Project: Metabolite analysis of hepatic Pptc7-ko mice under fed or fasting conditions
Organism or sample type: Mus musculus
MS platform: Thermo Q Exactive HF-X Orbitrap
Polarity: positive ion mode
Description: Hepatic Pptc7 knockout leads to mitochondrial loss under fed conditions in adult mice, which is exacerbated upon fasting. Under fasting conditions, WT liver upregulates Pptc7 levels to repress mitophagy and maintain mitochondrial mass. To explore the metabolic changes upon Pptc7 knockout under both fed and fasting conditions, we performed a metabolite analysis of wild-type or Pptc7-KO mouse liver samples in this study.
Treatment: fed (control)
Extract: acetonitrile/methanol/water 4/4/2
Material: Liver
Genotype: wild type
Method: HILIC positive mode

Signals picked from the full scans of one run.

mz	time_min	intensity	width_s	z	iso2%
284.0989	6.50	6.9e5	54	-	-
625.5181	6.50	6.5e5	18	1	-
699.6154	6.50	5.9e5	11	1	-
784.4930	6.50	4.2e5	15	-	-
205.9438	6.50	2.6e5	73	-	-
680.4801	6.51	2.8e6	130	1	-
123.9410	6.51	1.1e6	36	-	-
345.2207	6.51	4.1e5	13	1	-
104.1074	6.54	1.4e6	6	-	-
218.1387	6.56	1.5e6	18	1	-
203.1781	6.56	2.7e5	5	-	-
204.1867	6.57	2.6e5	7	-	-
623.5032	6.60	2.2e6	12	1	-
802.4778	6.60	1.1e6	12	1	-
809.4912	6.60	2.2e5	20	-	-
111.0920	6.63	8.8e5	18	-	-
162.1489	6.64	2.0e6	27	1	-
114.0665	6.64	1.6e6	8	-	-
166.0976	6.64	2.5e5	35	-	-
90.0555	6.64	2.3e5	40	-	-
104.1074	6.65	1.4e6	6	-	-
100.0510	6.65	1.0e6	18	-	-
362.3263	6.65	5.1e5	29	1	-
750.5069	6.65	4.6e5	6	1	-
778.4773	6.65	4.2e5	8	1	-
289.2931	6.65	2.5e5	47	-	-
763.5090	6.66	2.3e6	19	-	-
599.5035	6.66	1.3e6	10	1	-
808.4882	6.67	5.8e5	19	-	-
752.5215	6.67	3.1e5	24	-	-
785.4958	6.67	3.0e5	23	-	-
837.5476	6.67	2.5e5	27	-	-
86.0970	6.68	2.5e6	16	-	-
136.0619	6.70	1.9e6	29	-	-
760.4915	6.70	6.3e5	20	-	-
737.4954	6.70	2.9e5	10	-	-
434.3994	6.70	2.3e5	17	-	-
79.9903	6.73	1.0e6	22	-	-
130.1592	6.75	1.8e6	20	-	-
126.0664	6.75	2.5e5	13	-	-
104.1074	6.76	1.8e6	7	-	-
123.0555	6.76	1.5e6	23	-	-
107.9672	6.76	1.2e6	20	-	-
234.0771	6.76	2.8e5	21	-	-
446.3742	6.77	1.5e6	11	1	-
111.0920	6.77	1.3e6	21	-	-
460.3908	6.77	3.4e5	9	-	-
601.5186	6.78	5.8e5	9	1	-
270.3155	6.78	4.0e5	22	-	-
330.3365	6.79	5.9e5	31	1	-
290.2689	6.80	1.7e6	15	1	-
102.1282	6.80	5.8e5	14	-	-
265.1005	6.80	2.5e5	8	-	-
671.5836	6.80	2.4e5	10	-	-
721.5071	6.82	1.4e6	25	1	-
603.5344	6.82	5.4e5	8	1	-
360.3624	6.82	3.0e5	25	-	-
332.3310	6.83	2.2e6	25	1	-
736.4906	6.83	4.9e5	17	-	-
728.5231	6.83	2.8e5	8	-	-
714.5068	6.84	2.5e6	8	1	-
860.5447	6.84	3.4e5	33	-	-
666.3843	6.84	3.1e5	12	-	-
836.5487	6.85	5.8e5	27	-	-
526.2928	6.85	5.7e5	22	-	-
327.3007	6.85	3.5e5	9	-	-
136.1122	6.85	3.3e5	21	-	-
304.2998	6.86	3.3e6	22	1	-
104.1074	6.86	2.1e6	6	1	-
575.5036	6.86	1.6e6	7	1	15
139.9147	6.86	9.6e5	11	-	-
212.0951	6.86	9.0e5	178	-	-
136.9402	6.86	6.3e5	194	-	-
480.2782	6.86	3.8e5	10	-	-
199.9991	6.87	2.1e6	36	-	-
754.4786	6.87	5.0e5	7	1	-
432.2740	6.87	4.4e5	10	-	-
889.5279	6.87	4.3e5	17	-	-
242.2842	6.87	2.3e5	14	-	-
281.1859	6.88	1.3e6	11	1	-
502.2928	6.88	3.6e5	18	-	-
226.1438	6.88	2.4e5	25	-	-
124.1123	6.89	4.8e5	31	-	-
238.1438	6.89	2.3e5	9	-	-
313.2847	6.90	1.3e6	26	1	-
144.1384	6.90	3.8e5	17	-	-
272.2946	6.91	5.0e5	22	1	-
913.5301	6.92	9.1e5	13	1	-
865.5276	6.92	6.5e5	15	1	-
657.5677	6.92	5.4e5	10	1	-
690.5073	6.92	3.9e5	7	1	-
798.5347	6.92	2.8e5	10	-	-
181.0284	6.93	1.8e6	27	-	-
186.9954	6.93	9.8e5	34	-	-
454.2927	6.93	7.1e5	20	-	-
884.5466	6.93	6.9e5	16	-	-
316.3209	6.93	3.8e5	85	-	-
861.5471	6.93	3.1e5	5	-	-
200.9967	6.93	3.0e5	16	-	-
893.6974	6.93	2.9e5	24	-	-
